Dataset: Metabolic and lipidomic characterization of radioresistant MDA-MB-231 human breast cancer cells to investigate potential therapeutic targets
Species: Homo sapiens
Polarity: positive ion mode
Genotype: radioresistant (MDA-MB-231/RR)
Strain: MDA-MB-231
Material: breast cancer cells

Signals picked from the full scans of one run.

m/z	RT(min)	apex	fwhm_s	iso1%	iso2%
1013.7	1.41	5.2e4	1	42	-
818.5	1.41	4.6e4	1	-	-
1010.6	1.41	6.4e4	2	-	-
800.7	1.42	8.6e4	5	-	-
788.4	1.42	6.4e4	11	-	-
786.0	1.42	5.4e4	7	-	-
1011.7	1.42	1.3e5	4	-	-
732.5	1.42	5.3e4	6	-	-
608.8	1.42	4.2e4	10	-	-
789.0	1.42	4.1e4	5	-	-
802.6	1.42	9.3e4	3	-	-
819.1	1.42	6.0e4	12	-	-
801.4	1.42	7.5e4	4	-	-
818.9	1.42	6.1e4	14	-	-
610.9	1.42	5.0e4	6	-	-
804.6	1.43	4.3e4	1	-	-
732.4	1.43	5.1e4	3	51	-
803.3	1.43	1.1e5	6	-	-
760.5	1.44	9.0e4	7	-	-
1011.4	1.44	1.4e5	4	-	-
1013.3	1.44	6.5e4	9	-	-
720.4	1.45	4.0e4	5	-	-
819.9	1.45	4.1e4	5	-	-
592.7	1.45	4.5e4	8	-	-
803.0	1.45	1.2e5	7	-	-
802.3	1.45	9.4e4	6	-	-
818.2	1.45	5.1e4	3	-	-
1009.2	1.45	4.5e4	7	-	-
786.3	1.46	7.5e4	1	-	-
585.1	1.46	5.4e4	7	43	-
787.4	1.46	1.1e5	7	-	-
788.0	1.46	7.2e4	12	-	-
1009.1	1.46	4.2e4	1	-	-
802.4	1.46	9.4e4	6	-	-
801.6	1.47	6.2e4	5	-	-
594.9	1.47	4.8e4	14	-	-
1014.3	1.47	4.8e4	4	-	-
803.4	1.48	1.1e5	3	-	-
786.3	1.48	6.3e4	1	-	-
585.2	1.48	5.9e4	8	-	-
